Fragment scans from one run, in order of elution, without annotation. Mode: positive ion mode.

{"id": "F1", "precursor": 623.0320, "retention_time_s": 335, "m_z": [623.032,540.005,477.986,558.016,393.964,475.991,455.984,413.971,415.966,331.944], "intensity": [100.0,84.9,32.7,27.3,20.3,19.5,18.4,12.7,12.1,9.4]}

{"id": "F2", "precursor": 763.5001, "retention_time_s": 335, "m_z": [763.499,495.291,509.271,291.182,496.293,760.704,311.250,510.274,511.284,761.481], "intensity": [100.0,11.2,8.0,3.1,2.8,2.4,2.2,2.1,1.7,1.5]}

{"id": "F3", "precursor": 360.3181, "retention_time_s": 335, "m_z": [105.041,360.318,122.070,106.045,256.251,116.026,103.026,95.057,148.999,123.075], "intensity": [100.0,28.4,15.5,9.1,6.1,4.5,4.0,2.3,1.8,1.7]}

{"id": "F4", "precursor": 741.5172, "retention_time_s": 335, "m_z": [561.449,311.248,325.228,251.186,562.453,223.189,312.250,155.085,326.231,563.456], "intensity": [100.0,97.6,58.0,47.7,45.4,22.4,21.0,16.9,11.1,7.4]}

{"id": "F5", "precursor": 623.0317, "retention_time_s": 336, "m_z": [623.032,540.004,477.986,558.016,475.990,393.964,455.984,415.967,413.972,541.008], "intensity": [100.0,91.8,33.1,27.8,19.2,19.1,18.5,13.1,11.6,9.8]}

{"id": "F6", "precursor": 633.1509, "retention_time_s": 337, "m_z": [633.150,357.059,355.062,356.062,223.047,299.051,301.050,358.060,284.997,361.019], "intensity": [100.0,17.2,8.1,7.8,6.5,6.5,6.4,4.9,4.8,4.5]}

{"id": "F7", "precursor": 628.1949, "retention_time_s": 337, "m_z": [355.061,299.051,223.047,284.998,356.062,359.021,225.028,357.060,371.093,281.039], "intensity": [100.0,47.0,46.6,39.2,37.5,25.7,23.7,20.3,18.1,13.7]}

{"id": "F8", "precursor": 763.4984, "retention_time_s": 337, "m_z": [763.500,495.290,509.271,496.293,510.271,291.184,760.706,761.695,761.481,311.249], "intensity": [100.0,13.0,6.7,3.2,2.8,2.8,2.6,1.9,1.7,1.0]}

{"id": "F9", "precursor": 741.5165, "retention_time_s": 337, "m_z": [311.248,561.450,251.186,325.228,562.453,312.251,223.189,155.084,326.232,252.190], "intensity": [100.0,89.5,50.6,50.6,37.1,21.9,15.6,13.4,9.4,8.9]}

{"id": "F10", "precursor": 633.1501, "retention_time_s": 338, "m_z": [633.149,357.059,356.062,355.061,223.048,301.049,299.051,284.998,286.995,225.043], "intensity": [100.0,16.1,8.4,8.2,8.1,6.1,5.6,5.1,4.7,4.4]}

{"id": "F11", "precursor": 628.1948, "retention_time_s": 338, "m_z": [355.061,223.047,299.050,284.998,356.062,225.027,359.020,357.061,371.094,300.051], "intensity": [100.0,47.6,46.7,40.6,35.6,25.5,24.5,20.6,19.8,12.7]}

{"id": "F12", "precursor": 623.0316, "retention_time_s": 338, "m_z": [623.031,540.004,477.986,558.015,355.061,393.964,475.990,455.982,415.968,413.971], "intensity": [100.0,80.0,29.1,24.2,17.1,16.5,15.2,14.4,10.4,9.9]}

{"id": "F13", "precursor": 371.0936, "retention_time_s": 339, "m_z": [284.998,299.051,266.985,268.966,73.014,285.997,167.034,283.019,281.039,303.009], "intensity": [100.0,41.9,41.6,26.7,22.2,16.0,15.8,14.6,14.6,13.1]}

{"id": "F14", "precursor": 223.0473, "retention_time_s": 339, "m_z": [208.995,207.015,190.982,209.995,208.016,191.983,210.995,169.014,196.955,192.978], "intensity": [100.0,75.0,55.5,18.4,15.2,12.5,12.5,8.2,7.0,5.7]}

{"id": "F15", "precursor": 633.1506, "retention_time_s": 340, "m_z": [633.150,357.059,355.062,356.061,223.048,301.049,299.050,284.998,361.018,225.042], "intensity": [100.0,15.7,7.2,7.0,7.0,6.3,5.8,5.1,4.8,4.8]}

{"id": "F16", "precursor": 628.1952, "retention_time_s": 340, "m_z": [355.062,223.047,299.051,284.998,356.063,359.021,225.028,371.094,357.060,281.039], "intensity": [100.0,49.2,47.0,38.8,36.2,23.7,23.4,19.2,18.9,12.9]}

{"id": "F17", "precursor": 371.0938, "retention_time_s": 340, "m_z": [284.998,266.986,299.050,285.998,268.966,73.014,281.039,286.995,283.018,303.010], "intensity": [100.0,40.5,38.1,24.2,24.0,16.9,14.5,13.4,11.3,9.2]}

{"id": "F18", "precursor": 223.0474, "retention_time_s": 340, "m_z": [208.994,207.014,190.982,209.996,208.016,191.983,151.002,169.014,210.992,73.014], "intensity": [100.0,83.5,73.2,14.6,11.9,10.1,6.9,6.7,6.5,6.0]}

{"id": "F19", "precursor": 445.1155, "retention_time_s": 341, "m_z": [359.020,225.027,149.022,167.034,341.008,73.013,360.020,147.042,361.019,342.989], "intensity": [100.0,56.1,54.3,46.4,33.4,31.2,28.2,23.1,19.8,19.7]}

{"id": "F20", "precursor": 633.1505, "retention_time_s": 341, "m_z": [633.150,357.060,355.061,356.062,223.047,299.051,301.049,286.995,284.998,358.060], "intensity": [100.0,15.3,8.7,8.3,7.0,6.3,6.1,5.5,5.3,4.7]}

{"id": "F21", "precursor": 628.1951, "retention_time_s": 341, "m_z": [355.061,223.047,299.050,284.998,356.063,225.028,359.020,371.093,357.060,281.039], "intensity": [100.0,49.3,45.2,39.6,34.8,25.0,24.4,20.1,19.9,12.9]}

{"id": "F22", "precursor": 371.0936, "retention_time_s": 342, "m_z": [284.997,266.986,299.051,268.966,285.999,73.014,286.995,267.986,303.009,281.039], "intensity": [100.0,48.4,46.6,27.3,24.9,20.3,14.2,12.7,11.9,11.6]}

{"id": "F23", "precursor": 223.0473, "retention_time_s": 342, "m_z": [208.994,207.015,190.982,209.995,208.015,169.014,210.992,191.982,196.955,192.980], "intensity": [100.0,70.4,59.7,17.1,12.0,10.3,9.3,8.8,5.7,5.1]}

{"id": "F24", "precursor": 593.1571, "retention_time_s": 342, "m_z": [355.062,284.998,299.051,356.063,239.080,167.034,221.069,266.987,285.999,357.062], "intensity": [100.0,76.6,45.0,38.4,36.8,23.3,21.7,21.3,20.7,20.3]}

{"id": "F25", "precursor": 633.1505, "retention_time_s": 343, "m_z": [633.150,357.059,355.062,223.047,356.062,299.051,301.048,284.998,225.040,286.996], "intensity": [100.0,16.2,8.3,7.9,7.8,5.9,5.7,5.5,5.1,4.7]}

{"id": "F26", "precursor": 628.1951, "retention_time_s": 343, "m_z": [355.061,223.047,299.051,284.998,356.062,225.028,359.020,357.059,371.093,281.039], "intensity": [100.0,50.1,47.7,37.6,35.0,24.8,23.0,18.9,18.4,12.7]}

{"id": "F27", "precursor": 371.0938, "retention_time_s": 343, "m_z": [284.998,266.986,299.050,268.966,285.999,73.013,286.994,267.987,283.019,303.009], "intensity": [100.0,44.2,40.4,25.9,21.2,19.3,14.8,10.8,10.3,9.9]}

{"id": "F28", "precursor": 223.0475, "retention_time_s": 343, "m_z": [208.994,207.014,190.982,209.995,208.016,191.982,210.991,151.001,169.014,73.013], "intensity": [100.0,76.0,58.3,14.5,11.6,9.7,9.1,7.4,6.3,6.1]}

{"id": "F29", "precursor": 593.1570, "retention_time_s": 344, "m_z": [355.061,284.998,299.051,239.080,356.061,266.985,221.067,167.034,149.022,285.998], "intensity": [100.0,71.7,52.7,49.3,35.3,24.1,23.9,21.9,21.2,21.1]}

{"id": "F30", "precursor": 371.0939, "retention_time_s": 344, "m_z": [284.998,299.051,266.987,268.967,285.998,73.013,281.040,283.015,286.996,269.966], "intensity": [100.0,44.7,42.8,30.7,25.3,22.8,17.4,14.2,12.3,12.2]}

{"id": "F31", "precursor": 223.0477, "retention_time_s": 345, "m_z": [208.995,207.015,190.982,209.996,210.992,208.015,196.957,169.014,191.981,151.002], "intensity": [100.0,72.2,62.8,11.4,10.6,10.2,7.1,7.1,5.9,5.7]}

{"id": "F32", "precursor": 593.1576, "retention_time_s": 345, "m_z": [355.062,284.998,299.049,239.079,356.063,266.987,167.034,357.059,73.014,221.068], "intensity": [100.0,82.7,61.9,43.2,34.2,28.7,27.2,27.0,24.8,21.3]}

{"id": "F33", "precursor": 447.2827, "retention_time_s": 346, "m_z": [187.017,447.281,188.021,205.029,359.019,149.022,225.030,167.035,189.024,206.033], "intensity": [100.0,10.6,10.4,4.4,1.7,1.6,1.3,1.2,1.1,1.1]}

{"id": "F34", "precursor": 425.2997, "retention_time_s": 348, "m_z": [167.049,95.056,81.038,135.093,121.075,149.110,207.085,109.073,107.058,165.070], "intensity": [100.0,24.1,22.7,17.4,14.8,13.2,13.0,12.4,12.1,11.7]}

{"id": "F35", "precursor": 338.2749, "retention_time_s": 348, "m_z": [338.275,134.072,256.249,267.184,266.178,135.075,257.252,109.075,83.054,268.190], "intensity": [100.0,29.3,15.3,6.6,4.0,2.2,1.6,1.2,1.1,1.1]}

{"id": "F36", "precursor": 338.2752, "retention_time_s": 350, "m_z": [338.275,134.072,267.185,266.177,256.250,135.075,121.074,149.108,268.189,270.263], "intensity": [100.0,32.2,5.6,3.8,2.9,2.7,1.3,1.3,0.9,0.9]}

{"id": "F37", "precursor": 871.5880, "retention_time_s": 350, "m_z": [447.283,187.017,448.287,869.570,871.576,868.568,289.202,116.026,287.186,305.200], "intensity": [100.0,68.8,36.0,23.4,16.9,15.2,10.9,10.3,8.9,7.6]}

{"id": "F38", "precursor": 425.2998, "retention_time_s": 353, "m_z": [167.049,95.056,81.037,107.057,121.075,135.093,137.106,149.109,141.031,105.042], "intensity": [100.0,28.0,27.7,20.7,18.1,17.1,16.6,15.4,15.3,14.4]}

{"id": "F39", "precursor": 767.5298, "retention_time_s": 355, "m_z": [767.529,511.287,765.512,497.306,765.439,764.498,498.310,512.289,313.265,109.075], "intensity": [100.0,13.9,13.2,6.8,5.3,3.3,3.1,2.0,2.0,1.8]}

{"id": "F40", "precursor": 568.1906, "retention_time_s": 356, "m_z": [237.064,299.051,355.062,223.048,284.998,281.038,225.028,238.065,300.051,356.062], "intensity": [100.0,95.1,60.9,35.9,31.6,28.6,24.5,20.5,20.1,18.6]}

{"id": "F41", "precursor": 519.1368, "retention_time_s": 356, "m_z": [299.050,149.022,281.039,167.035,300.049,344.966,326.954,225.027,147.043,283.024], "intensity": [100.0,29.0,27.2,27.1,23.3,18.1,13.9,13.7,12.8,11.3]}

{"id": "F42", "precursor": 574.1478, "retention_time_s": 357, "m_z": [574.147,239.064,301.047,238.065,406.241,237.063,358.061,572.582,572.611,299.051], "intensity": [100.0,11.6,11.3,10.0,7.6,7.6,7.1,6.9,6.7,6.4]}

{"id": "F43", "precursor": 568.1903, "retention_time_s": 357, "m_z": [237.064,299.050,355.061,223.048,281.039,284.997,238.065,225.028,300.052,356.063], "intensity": [100.0,88.1,60.0,37.3,27.6,26.2,25.8,24.7,22.1,20.6]}

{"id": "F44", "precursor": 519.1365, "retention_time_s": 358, "m_z": [299.050,281.039,149.022,300.051,167.034,344.967,147.043,301.048,239.079,282.042], "intensity": [100.0,33.6,30.7,27.4,26.3,21.5,13.1,11.9,10.3,10.3]}

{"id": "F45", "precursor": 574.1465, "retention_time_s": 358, "m_z": [574.146,301.049,239.064,238.066,300.052,358.059,237.063,357.059,302.051,299.050], "intensity": [100.0,13.2,9.8,8.9,7.6,7.2,6.7,6.2,5.4,4.8]}

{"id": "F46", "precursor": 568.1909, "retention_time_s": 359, "m_z": [237.064,299.051,355.061,223.047,284.998,225.027,281.039,300.051,356.062,238.065], "intensity": [100.0,89.8,55.3,39.1,29.1,28.4,24.5,22.8,22.4,21.4]}

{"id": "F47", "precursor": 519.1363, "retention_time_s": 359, "m_z": [299.051,149.022,167.034,281.039,300.051,344.967,301.049,147.043,225.027,239.080], "intensity": [100.0,31.5,28.0,27.5,24.7,24.5,14.1,11.4,11.3,10.6]}

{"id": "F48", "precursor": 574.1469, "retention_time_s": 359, "m_z": [574.146,239.063,238.066,301.048,300.052,237.063,302.047,358.059,357.062,240.065], "intensity": [100.0,13.9,10.5,9.3,8.3,8.1,7.8,7.6,7.4,6.5]}

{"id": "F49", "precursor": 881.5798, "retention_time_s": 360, "m_z": [881.579,557.344,879.574,347.211,709.469,558.358,289.204,878.496,710.469,290.209], "intensity": [100.0,12.4,7.6,6.8,5.4,5.3,4.5,2.5,2.1,2.0]}

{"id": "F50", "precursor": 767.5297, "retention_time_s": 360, "m_z": [765.515,767.529,497.305,509.271,511.283,291.181,498.314,765.430,541.346,289.207], "intensity": [100.0,59.3,11.9,7.6,6.9,4.5,3.6,3.5,3.1,2.4]}

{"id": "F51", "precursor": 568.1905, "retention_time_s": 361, "m_z": [237.064,299.051,355.062,223.047,284.998,225.027,281.039,300.051,238.065,356.062], "intensity": [100.0,83.2,62.7,33.4,29.7,27.2,26.9,25.9,23.8,21.2]}

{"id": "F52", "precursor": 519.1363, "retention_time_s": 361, "m_z": [299.051,149.022,167.034,281.039,300.052,344.967,301.048,147.043,225.027,239.080], "intensity": [100.0,34.3,31.1,30.9,26.4,23.9,14.9,13.8,12.6,10.5]}

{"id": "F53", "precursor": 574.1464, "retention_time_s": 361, "m_z": [574.147,239.064,301.048,237.064,238.065,300.050,302.050,358.059,357.060,240.063], "intensity": [100.0,11.2,10.1,8.4,8.3,7.3,7.0,6.8,6.5,6.5]}

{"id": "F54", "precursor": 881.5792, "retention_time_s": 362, "m_z": [881.580,879.563,557.347,347.212,289.205,879.502,558.353,710.467,765.515,299.118], "intensity": [100.0,11.2,11.1,5.3,4.3,4.0,3.8,3.2,2.9,2.4]}

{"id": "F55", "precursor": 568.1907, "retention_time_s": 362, "m_z": [237.064,299.050,355.061,223.047,284.997,225.027,281.039,300.051,238.065,356.062], "intensity": [100.0,80.6,51.6,33.9,31.9,28.2,27.4,25.5,21.7,17.8]}

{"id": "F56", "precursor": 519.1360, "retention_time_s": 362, "m_z": [299.051,149.021,281.039,300.053,167.034,344.967,225.026,301.048,147.041,415.031], "intensity": [100.0,36.8,33.7,28.8,28.7,23.6,15.2,15.2,14.8,12.3]}

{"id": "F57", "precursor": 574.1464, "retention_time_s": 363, "m_z": [574.146,301.050,302.049,237.065,572.609,238.065,225.044,300.050,299.055,358.061], "intensity": [100.0,11.6,10.8,10.6,8.9,8.2,7.3,7.2,6.4,6.3]}

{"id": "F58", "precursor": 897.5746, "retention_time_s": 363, "m_z": [897.573,741.459,895.553,347.210,573.340,557.344,742.461,289.203,725.469,307.219], "intensity": [100.0,17.1,12.0,8.0,6.5,5.8,5.6,3.9,3.8,3.7]}

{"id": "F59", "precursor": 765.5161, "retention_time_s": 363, "m_z": [765.514,509.270,762.711,497.303,763.717,763.495,291.187,289.202,762.511,761.721], "intensity": [100.0,8.6,6.3,6.2,5.3,5.2,2.7,2.6,2.2,2.1]}

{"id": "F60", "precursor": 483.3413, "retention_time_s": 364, "m_z": [423.319,481.345,424.322,483.341,481.239,425.319,161.111,81.037,123.014,137.108], "intensity": [100.0,87.8,33.6,19.9,6.7,4.4,4.1,4.0,4.0,4.0]}

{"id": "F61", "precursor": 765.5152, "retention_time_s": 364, "m_z": [765.515,509.271,497.302,762.713,763.495,291.180,763.710,345.194,762.577,109.072], "intensity": [100.0,8.4,6.9,5.6,5.1,4.3,4.0,2.7,2.2,2.0]}

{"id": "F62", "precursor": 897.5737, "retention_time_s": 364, "m_z": [897.575,895.561,741.456,742.460,347.213,557.349,307.214,573.334,743.461,559.357], "intensity": [100.0,14.4,13.7,6.8,5.8,5.6,5.3,3.9,2.7,2.5]}

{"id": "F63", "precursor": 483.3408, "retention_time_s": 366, "m_z": [423.317,424.321,483.343,425.322,95.055,481.348,283.253,109.073,81.037,481.311], "intensity": [100.0,26.1,21.2,5.1,4.7,3.7,3.6,3.4,3.1,2.7]}

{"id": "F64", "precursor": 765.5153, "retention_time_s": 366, "m_z": [765.514,763.497,497.306,762.711,291.181,509.270,510.270,763.715,589.484,762.509], "intensity": [100.0,10.9,8.3,7.6,6.7,6.3,4.2,3.8,3.0,2.2]}

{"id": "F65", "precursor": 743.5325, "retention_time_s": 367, "m_z": [313.263,563.467,251.184,325.226,740.726,564.471,741.730,223.189,741.486,155.083], "intensity": [100.0,93.8,66.9,51.2,50.1,36.3,28.9,27.5,19.6,17.7]}

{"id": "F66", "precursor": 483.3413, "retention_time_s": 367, "m_z": [423.317,424.320,483.342,121.075,95.055,137.107,81.038,425.329,109.074,481.350], "intensity": [100.0,28.4,23.2,4.8,4.4,3.0,2.8,2.7,2.6,2.1]}

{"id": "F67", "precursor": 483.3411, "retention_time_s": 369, "m_z": [423.318,424.322,483.341,481.359,95.057,425.323,137.108,81.039,237.095,93.040], "intensity": [100.0,38.5,19.5,4.3,3.5,3.4,3.3,2.3,2.2,2.0]}

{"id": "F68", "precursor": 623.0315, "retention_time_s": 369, "m_z": [623.031,540.004,477.985,558.015,393.964,475.991,455.983,415.966,413.971,331.943], "intensity": [100.0,89.8,33.2,29.7,19.5,19.4,17.0,12.9,12.4,11.3]}

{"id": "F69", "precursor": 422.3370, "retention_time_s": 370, "m_z": [310.206,198.074,422.337,311.208,199.077,312.211,312.183,184.870,135.092,200.082], "intensity": [100.0,47.3,30.9,22.9,6.5,2.5,2.0,1.8,1.5,1.4]}

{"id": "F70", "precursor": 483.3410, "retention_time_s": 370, "m_z": [423.317,424.323,483.341,481.362,425.322,81.037,133.078,310.205,95.056,105.040], "intensity": [100.0,33.3,22.0,11.6,5.1,4.0,3.3,3.0,2.9,2.6]}

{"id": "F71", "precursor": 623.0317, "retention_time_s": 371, "m_z": [623.032,540.004,477.985,558.015,475.990,455.984,393.964,413.972,415.967,541.006], "intensity": [100.0,82.9,31.3,25.2,17.5,16.9,16.1,12.1,11.2,8.3]}

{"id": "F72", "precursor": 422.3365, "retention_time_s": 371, "m_z": [310.206,198.073,422.336,311.208,199.077,312.211,312.181,151.055,121.078], "intensity": [100.0,46.7,27.8,26.3,6.9,2.6,2.2,1.3,1.2]}

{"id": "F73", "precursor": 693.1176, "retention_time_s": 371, "m_z": [693.116,311.285,690.617,689.621,312.292,491.046,691.489,417.029,357.059,223.047], "intensity": [100.0,23.2,17.3,12.6,4.2,3.2,2.7,2.5,2.0,1.9]}

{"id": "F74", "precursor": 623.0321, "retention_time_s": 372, "m_z": [623.032,540.004,477.985,558.015,475.990,393.964,455.983,415.967,413.971,331.943], "intensity": [100.0,93.2,35.7,29.7,20.4,19.8,18.8,14.2,13.5,11.1]}

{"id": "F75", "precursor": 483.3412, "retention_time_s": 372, "m_z": [423.319,481.361,424.321,483.342,422.336,123.018,310.206,444.317,181.072,480.546], "intensity": [100.0,60.5,41.0,18.6,11.1,9.0,7.3,7.0,6.7,6.1]}

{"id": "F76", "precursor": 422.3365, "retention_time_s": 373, "m_z": [310.206,198.073,422.337,311.210,199.076,312.212,170.074,312.188], "intensity": [100.0,45.9,29.4,21.3,5.5,1.6,1.3,1.2]}

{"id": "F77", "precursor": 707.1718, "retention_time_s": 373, "m_z": [707.170,357.061,355.063,356.062,361.019,299.049,301.049,359.020,223.048,431.084], "intensity": [100.0,14.8,8.9,8.6,5.9,5.5,5.4,4.8,4.7,4.6]}

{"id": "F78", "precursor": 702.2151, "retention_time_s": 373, "m_z": [355.062,223.048,299.051,359.020,356.063,284.997,371.093,429.081,357.059,225.027], "intensity": [100.0,46.4,43.9,42.7,39.0,36.2,27.0,23.7,22.4,18.4]}

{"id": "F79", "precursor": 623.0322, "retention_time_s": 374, "m_z": [623.032,540.004,477.986,558.016,475.990,393.964,455.983,415.966,413.971,541.006], "intensity": [100.0,94.6,36.0,29.8,21.3,21.3,17.9,12.8,12.1,10.5]}

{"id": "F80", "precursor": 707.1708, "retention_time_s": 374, "m_z": [707.170,357.060,355.061,356.063,299.050,361.019,223.048,300.051,431.082,359.020], "intensity": [100.0,16.5,10.9,7.8,6.7,6.3,5.6,4.8,4.7,4.6]}

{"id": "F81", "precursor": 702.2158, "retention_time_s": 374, "m_z": [355.061,299.051,223.047,359.020,356.063,284.998,371.094,429.083,357.060,225.027], "intensity": [100.0,48.4,43.1,43.0,37.4,29.2,28.4,25.8,22.2,16.9]}

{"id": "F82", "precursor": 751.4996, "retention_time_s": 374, "m_z": [751.498,495.290,496.292,497.294,311.246,709.383,312.252,473.311,748.698,749.498], "intensity": [100.0,70.2,20.9,5.4,5.3,3.6,2.4,2.4,2.3,2.2]}

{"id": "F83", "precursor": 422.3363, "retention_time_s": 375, "m_z": [310.206,198.073,422.336,311.210,199.076,312.214,149.002,48.024,123.016,114.100], "intensity": [100.0,47.1,24.3,24.2,6.8,2.9,1.5,1.2,1.2,1.1]}

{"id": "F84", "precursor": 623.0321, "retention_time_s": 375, "m_z": [623.031,540.004,477.985,558.016,393.964,475.989,455.982,415.966,413.972,331.945], "intensity": [100.0,95.1,37.8,30.4,21.7,19.7,19.1,13.6,13.5,12.5]}

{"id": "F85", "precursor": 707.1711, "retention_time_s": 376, "m_z": [707.170,357.060,355.062,356.061,223.047,299.052,359.020,361.019,301.048,284.998], "intensity": [100.0,15.3,10.7,7.8,6.9,6.7,6.5,5.5,5.3,5.0]}

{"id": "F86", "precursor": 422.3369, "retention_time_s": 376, "m_z": [310.206,198.073,422.335,311.210,199.076,114.102,149.001,312.208,420.260,165.071], "intensity": [100.0,50.8,34.7,28.8,9.9,6.1,5.8,4.8,4.1,3.1]}

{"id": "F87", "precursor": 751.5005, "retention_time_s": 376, "m_z": [751.499,495.289,496.294,311.250,709.381,749.493,497.294,748.691,473.309,221.098], "intensity": [100.0,70.8,18.0,4.0,3.6,3.1,2.7,2.5,2.5,2.0]}

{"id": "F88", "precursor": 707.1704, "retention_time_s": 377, "m_z": [707.170,357.060,355.062,356.062,223.047,299.051,361.018,284.999,301.049,359.022], "intensity": [100.0,14.5,12.4,10.8,9.2,8.4,7.4,6.1,5.7,5.3]}

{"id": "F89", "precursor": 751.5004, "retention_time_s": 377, "m_z": [751.500,495.290,496.293,311.247,709.379,497.296,748.694,749.485,312.250,710.389], "intensity": [100.0,64.8,19.3,4.8,3.7,3.7,3.3,2.4,2.3,2.0]}

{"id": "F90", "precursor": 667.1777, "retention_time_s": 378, "m_z": [359.021,283.251,360.020,311.283,239.081,341.008,355.062,225.026,284.998,429.082], "intensity": [100.0,37.6,35.5,34.9,32.1,27.0,25.5,24.5,21.6,21.3]}

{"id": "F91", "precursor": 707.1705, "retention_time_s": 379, "m_z": [707.170,357.060,355.062,223.048,299.051,356.063,301.050,361.020,359.020,431.083], "intensity": [100.0,16.5,10.8,8.7,8.5,8.3,7.0,6.8,5.6,5.0]}

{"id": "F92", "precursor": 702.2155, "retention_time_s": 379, "m_z": [355.061,359.021,299.051,223.048,356.062,284.997,371.093,429.083,225.027,357.060], "intensity": [100.0,49.8,49.2,45.7,34.9,33.7,22.4,21.5,20.8,20.7]}

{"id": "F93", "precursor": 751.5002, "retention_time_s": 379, "m_z": [751.501,495.290,748.694,496.294,749.492,709.382,311.248,221.096,711.379,710.382], "intensity": [100.0,80.2,21.4,19.2,11.0,10.4,10.1,9.5,9.1,8.6]}

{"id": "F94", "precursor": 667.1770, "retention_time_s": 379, "m_z": [311.284,359.021,283.251,341.008,361.019,239.079,360.023,225.025,167.035,299.050], "intensity": [100.0,90.0,73.9,33.9,28.2,27.8,25.0,24.7,20.1,19.6]}

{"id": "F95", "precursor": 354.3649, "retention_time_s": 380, "m_z": [354.365,284.284,285.287,158.132,270.274,145.075,102.062,109.073,73.014,242.233], "intensity": [100.0,36.1,8.4,2.0,1.7,1.6,1.6,1.5,1.4,1.4]}

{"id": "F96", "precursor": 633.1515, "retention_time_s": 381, "m_z": [633.149,357.059,356.062,223.046,300.051,355.063,284.995,631.451,631.395,301.049], "intensity": [100.0,26.6,15.8,11.7,11.0,10.4,10.1,9.2,8.6,8.5]}

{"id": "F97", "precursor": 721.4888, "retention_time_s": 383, "m_z": [721.488,495.287,718.651,718.518,467.257,719.516,719.656,105.042,658.486,285.100], "intensity": [100.0,12.5,11.7,11.2,9.9,8.3,7.5,6.2,4.5,4.3]}

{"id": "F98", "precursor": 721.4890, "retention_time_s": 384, "m_z": [721.487,495.291,467.257,658.492,718.507,718.656,719.520,496.291,719.655,718.460], "intensity": [100.0,16.5,9.7,9.5,8.0,7.8,7.4,5.0,4.6,4.4]}

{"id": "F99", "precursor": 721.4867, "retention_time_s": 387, "m_z": [721.488,718.656,495.292,718.509,467.258,658.489,659.500,719.501,719.660,496.291], "intensity": [100.0,11.6,11.0,10.6,10.2,10.2,8.6,7.5,6.6,6.1]}

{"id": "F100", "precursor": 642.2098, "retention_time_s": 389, "m_z": [355.062,237.064,299.051,284.998,356.062,359.021,223.047,357.058,371.094,283.251], "intensity": [100.0,69.5,46.3,35.6,35.0,23.1,23.0,20.5,17.3,16.9]}

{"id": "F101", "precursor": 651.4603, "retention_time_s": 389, "m_z": [649.165,648.166,591.442,573.427,651.458,289.167,649.447,592.441,425.299,287.147], "intensity": [100.0,58.6,30.9,27.5,17.9,17.2,14.6,13.8,12.1,12.0]}

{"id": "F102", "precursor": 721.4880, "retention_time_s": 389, "m_z": [721.485,658.486,718.651,719.515,719.658,718.510,299.117,659.495,467.256,495.282], "intensity": [100.0,26.3,26.0,25.5,20.9,18.4,18.1,11.9,10.3,10.1]}

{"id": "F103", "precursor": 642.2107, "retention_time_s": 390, "m_z": [355.062,237.064,299.050,284.998,356.063,359.021,223.047,357.059,238.065,225.027], "intensity": [100.0,85.3,50.0,41.9,35.5,25.8,24.1,20.3,18.6,14.6]}

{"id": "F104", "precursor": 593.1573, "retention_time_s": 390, "m_z": [355.061,284.997,239.080,299.050,356.062,266.985,221.069,285.998,357.061,418.989], "intensity": [100.0,68.2,46.4,41.2,33.0,28.3,18.7,18.2,17.7,17.0]}

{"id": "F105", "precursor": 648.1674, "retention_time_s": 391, "m_z": [648.167,357.059,237.064,358.059,239.062,356.061,238.066,355.061,301.050,361.018], "intensity": [100.0,26.1,23.0,23.0,17.5,17.3,12.9,12.6,12.4,9.3]}

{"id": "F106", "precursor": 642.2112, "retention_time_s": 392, "m_z": [355.061,237.064,299.051,284.998,356.062,359.020,223.048,357.060,225.028,300.051], "intensity": [100.0,86.8,56.4,39.1,38.3,26.9,25.5,20.7,17.8,17.2]}

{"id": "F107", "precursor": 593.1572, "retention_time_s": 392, "m_z": [355.062,284.998,239.081,299.051,356.062,149.022,221.068,285.998,167.034,418.991], "intensity": [100.0,82.7,49.3,42.9,38.0,24.9,22.6,21.9,21.5,20.8]}

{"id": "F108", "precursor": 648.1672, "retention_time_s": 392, "m_z": [648.167,357.060,237.065,358.059,239.062,238.065,356.063,301.048,355.060,286.995], "intensity": [100.0,28.3,20.5,20.1,16.7,12.9,12.4,9.7,8.7,8.6]}

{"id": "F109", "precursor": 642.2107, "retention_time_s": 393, "m_z": [355.061,237.064,299.050,356.062,284.997,359.020,223.047,357.060,238.065,371.094], "intensity": [100.0,83.3,49.8,36.3,35.2,26.8,24.8,20.0,18.6,16.6]}

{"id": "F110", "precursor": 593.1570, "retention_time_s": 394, "m_z": [355.061,284.997,299.050,239.080,356.062,167.034,266.986,285.998,149.022,418.989], "intensity": [100.0,75.8,46.0,40.5,32.8,24.4,22.1,20.7,20.3,20.3]}

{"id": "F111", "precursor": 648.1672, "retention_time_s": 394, "m_z": [648.168,357.060,358.060,239.062,237.064,356.062,238.065,301.048,355.063,300.053], "intensity": [100.0,27.7,21.9,19.0,17.3,16.5,14.4,13.7,10.9,8.3]}

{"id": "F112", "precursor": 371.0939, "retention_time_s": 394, "m_z": [284.998,266.987,299.051,285.996,368.414,268.964,73.012,283.020,368.385,300.048], "intensity": [100.0,53.7,38.2,23.9,23.8,23.2,19.7,17.0,12.5,12.3]}

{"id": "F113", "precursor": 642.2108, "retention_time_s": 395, "m_z": [355.061,237.064,299.051,284.998,356.062,359.020,223.047,238.065,357.060,371.094], "intensity": [100.0,89.9,53.7,42.7,36.7,27.2,25.2,20.4,20.4,16.5]}

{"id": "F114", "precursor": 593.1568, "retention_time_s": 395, "m_z": [355.061,284.998,299.051,239.080,356.062,266.986,167.035,285.999,73.013,149.022], "intensity": [100.0,84.0,52.0,45.4,34.7,23.7,20.5,20.1,20.1,18.8]}

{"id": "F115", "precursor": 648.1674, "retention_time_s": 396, "m_z": [648.167,357.060,358.061,237.063,356.062,239.062,238.065,301.049,286.996,355.061], "intensity": [100.0,28.6,21.3,20.5,17.6,17.0,12.4,11.0,8.8,8.7]}

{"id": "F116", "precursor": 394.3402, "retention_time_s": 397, "m_z": [394.340,134.072,323.250,322.243,135.075,324.254,392.324], "intensity": [100.0,12.0,3.0,2.3,0.9,0.7,0.7]}

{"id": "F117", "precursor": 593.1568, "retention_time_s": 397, "m_z": [355.062,284.998,299.051,239.079,356.062,221.068,357.060,149.022,167.035,266.986], "intensity": [100.0,74.5,52.2,39.0,29.0,23.2,22.3,21.6,21.5,20.8]}

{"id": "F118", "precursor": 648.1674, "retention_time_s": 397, "m_z": [648.166,358.059,357.060,237.064,239.062,356.062,238.062,301.048,359.056,286.995], "intensity": [100.0,27.8,26.2,22.6,22.0,17.6,13.4,11.3,10.7,10.2]}

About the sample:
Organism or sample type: Lyngbya sp.
Instrument: impact HD
Study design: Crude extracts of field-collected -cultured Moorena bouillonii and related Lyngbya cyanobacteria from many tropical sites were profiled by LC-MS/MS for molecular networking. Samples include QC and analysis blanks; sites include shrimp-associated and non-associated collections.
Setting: Papua New Guinea
Latitude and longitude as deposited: 4.27 S, 152.34 E
Material: cyanobacterial biomass
Shrimp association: shrimp
Extract: dichloromethane-methanol (2:1)
Project: Moorena bouillonii extracts
